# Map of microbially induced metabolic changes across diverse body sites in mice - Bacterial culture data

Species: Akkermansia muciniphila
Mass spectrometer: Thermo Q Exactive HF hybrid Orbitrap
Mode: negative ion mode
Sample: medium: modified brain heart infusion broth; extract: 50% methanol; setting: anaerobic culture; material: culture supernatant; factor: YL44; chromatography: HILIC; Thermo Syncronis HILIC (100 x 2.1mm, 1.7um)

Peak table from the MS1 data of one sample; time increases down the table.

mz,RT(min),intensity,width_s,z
272.748,5.51,1.8e4,9,-
165.891,5.51,9.8e3,27,-
182.810,5.51,8.1e3,10,-
434.024,5.51,7.5e3,16,-
206.789,5.51,7.2e3,5,-
277.154,5.52,6.5e4,4,1
351.092,5.52,1.4e4,8,-
287.124,5.52,1.3e4,6,-
369.176,5.52,8.5e3,5,-
148.904,5.52,8.0e3,8,-
290.102,5.52,7.3e3,9,-
422.137,5.52,7.1e3,4,-
184.889,5.52,6.4e3,66,-
140.985,5.53,2.6e4,77,-
222.043,5.53,2.2e4,5,-
146.906,5.53,6.3e3,8,-
182.874,5.55,2.8e4,19,-
139.984,5.55,1.9e4,5,-
270.145,5.55,9.7e3,8,-
342.853,5.55,6.3e3,38,-
225.087,5.56,1.4e4,32,-
324.080,5.56,1.1e4,6,-
385.150,5.56,7.2e3,5,-
311.157,5.57,3.5e4,5,1
174.040,5.57,1.9e4,6,-
566.281,5.57,7.2e3,4,-
388.171,5.57,7.2e3,5,-
328.186,5.57,6.4e3,8,-
196.072,5.58,3.9e4,5,-
282.069,5.58,1.9e4,5,-
250.059,5.58,1.3e4,5,-
503.213,5.58,1.3e4,4,-
299.098,5.58,1.3e4,5,-
526.232,5.58,9.9e3,6,-
260.088,5.58,6.8e3,5,-
94.925,5.58,6.6e3,42,-
320.075,5.60,6.0e4,65,-
342.238,5.60,5.5e4,7,1
260.915,5.60,4.0e4,53,-
284.098,5.60,3.8e4,68,-
132.030,5.60,3.1e4,24,-
101.980,5.60,2.4e4,17,-
262.910,5.60,1.6e4,44,-
432.028,5.60,1.4e4,36,-
243.134,5.60,1.4e4,9,-
399.094,5.60,1.3e4,23,-
146.982,5.60,1.0e4,50,-
437.101,5.60,7.3e3,16,-
288.119,5.60,7.0e3,3,-
322.072,5.61,2.0e4,45,-
138.891,5.61,7.7e3,37,-
218.085,5.61,6.8e3,9,-
174.001,5.61,6.5e3,11,-
181.877,5.61,6.4e3,23,-
392.142,5.62,2.2e4,5,-
124.001,5.62,1.5e4,18,-
182.874,5.63,3.8e4,6,-
259.092,5.63,1.2e4,6,-
181.881,5.63,8.1e3,33,-
331.103,5.65,4.9e4,32,-
126.935,5.65,3.8e4,5,-
128.932,5.65,2.6e4,5,-
342.165,5.66,3.2e4,5,1
190.017,5.66,2.2e4,6,-
227.078,5.66,1.7e4,5,-
388.062,5.66,1.2e4,34,-
112.040,5.66,7.2e3,7,-
321.078,5.66,7.0e3,54,-
157.870,5.67,3.7e4,32,1
86.993,5.67,1.7e4,5,-
291.097,5.67,1.6e4,5,-
453.208,5.67,1.3e4,5,-
92.928,5.67,1.0e4,39,-
414.198,5.67,9.6e3,5,-
425.202,5.68,2.3e4,5,1
376.150,5.68,1.6e4,4,-
188.056,5.68,1.4e4,5,-
227.049,5.68,1.3e4,5,-
368.192,5.68,1.3e4,4,-
144.977,5.68,9.7e3,55,-
404.169,5.68,9.7e3,5,-
456.208,5.68,8.7e3,5,-
216.050,5.68,6.6e3,5,-
187.888,5.68,6.3e3,76,-
98.972,5.70,3.3e4,62,-
425.239,5.70,1.2e4,5,-
263.102,5.70,9.8e3,6,-
267.090,5.70,6.5e3,10,-
173.056,5.71,4.4e4,8,-
257.113,5.71,9.9e3,5,-
100.967,5.71,9.1e3,47,-
192.944,5.71,7.9e3,53,-
234.938,5.72,6.4e4,16,-
328.150,5.72,3.9e4,4,1
199.022,5.72,3.7e4,30,-
182.873,5.72,3.4e4,4,-
332.124,5.72,3.2e4,4,-
217.047,5.72,2.6e4,17,-
227.076,5.72,2.3e4,14,-
236.934,5.72,2.2e4,16,-
227.936,5.72,1.9e4,16,-
219.044,5.72,7.8e3,14,-
156.873,5.72,7.6e3,19,-
190.949,5.74,2.4e4,20,-
146.959,5.74,1.4e4,16,-
170.969,5.75,2.4e4,32,-
266.087,5.76,6.2e4,17,-
228.798,5.76,3.1e4,40,-
276.949,5.76,2.0e4,12,-
302.925,5.76,1.3e4,17,-
308.983,5.76,8.7e3,16,-
204.050,5.76,7.9e3,8,-
373.113,5.76,7.9e3,10,-
482.111,5.76,7.2e3,13,-
148.954,5.76,6.8e3,11,-
344.936,5.76,6.4e3,8,-
269.087,5.77,6.6e4,18,-
308.097,5.77,3.1e4,8,1
440.101,5.77,3.0e4,19,1
274.948,5.77,2.9e4,17,-
305.098,5.77,2.6e4,11,-
146.964,5.77,2.6e4,21,-
264.993,5.77,2.5e4,14,-
212.980,5.77,1.9e4,13,-
278.944,5.77,9.0e3,10,-
332.980,5.77,8.8e3,20,-
231.941,5.77,7.8e3,18,-
256.058,5.77,7.4e3,17,-
295.923,5.77,6.9e3,19,-
270.082,5.77,6.3e3,73,-
86.993,5.80,3.5e4,11,-
328.223,5.80,3.5e4,6,1
311.139,5.80,1.6e4,4,-
427.218,5.80,1.1e4,5,-
190.888,5.80,9.9e3,75,-
105.019,5.80,7.5e3,17,-
339.152,5.81,5.2e4,4,1
249.135,5.81,3.4e4,5,-
314.171,5.81,3.0e4,4,-
155.999,5.81,2.0e4,22,-
329.079,5.81,1.8e4,5,-
265.131,5.81,1.6e4,4,-
287.113,5.81,1.5e4,5,-
344.057,5.81,1.5e4,5,-
365.129,5.81,1.3e4,5,-
331.079,5.81,1.3e4,4,-
313.116,5.81,1.3e4,4,-
514.260,5.81,1.2e4,5,-
230.152,5.81,1.2e4,4,-
336.153,5.81,1.1e4,4,-
411.233,5.81,1.1e4,3,-
373.090,5.81,1.0e4,4,-
317.170,5.81,9.7e3,5,-
264.920,5.81,9.0e3,12,-
261.108,5.81,8.7e3,5,-
233.941,5.81,8.7e3,10,-
407.139,5.81,8.5e3,4,-
362.134,5.81,7.6e3,3,-
346.052,5.81,7.3e3,3,-
333.075,5.81,7.0e3,4,-
370.090,5.81,6.9e3,3,-
342.165,5.82,6.1e4,5,1
356.181,5.82,5.4e4,6,1
226.799,5.82,3.1e4,71,-
87.024,5.82,2.5e4,19,-
425.239,5.82,2.0e4,5,1
438.111,5.82,1.5e4,7,-
369.176,5.82,1.1e4,5,-
359.085,5.84,1.9e4,5,-
162.067,5.84,1.1e4,34,-
374.207,5.85,1.7e4,24,1
217.082,5.85,1.6e4,5,-
137.986,5.85,9.8e3,6,-
245.915,5.85,7.4e3,16,-
307.003,5.85,6.5e3,14,-
375.139,5.85,6.3e3,11,-
144.959,5.86,3.1e4,27,-
194.006,5.86,1.7e4,26,-
214.878,5.86,1.5e4,10,-
218.029,5.86,1.3e4,4,-
376.150,5.86,1.1e4,4,-
342.935,5.86,1.1e4,16,-
126.880,5.86,1.0e4,12,-
392.142,5.86,9.5e3,5,-
138.860,5.86,9.4e3,25,-
227.078,5.86,9.0e3,6,-
316.096,5.86,8.9e3,4,-
158.045,5.86,7.4e3,8,-
270.108,5.87,4.4e4,5,-
86.993,5.87,2.4e4,11,-
136.861,5.87,2.1e4,31,-
212.880,5.87,1.8e4,13,-
189.051,5.87,1.4e4,5,-
438.148,5.87,1.0e4,5,-
396.137,5.87,1.0e4,5,-
350.132,5.87,1.0e4,4,-
187.072,5.89,2.1e4,7,-
261.127,5.89,1.8e4,5,-
316.165,5.89,1.4e4,4,-
235.887,5.89,1.3e4,14,-
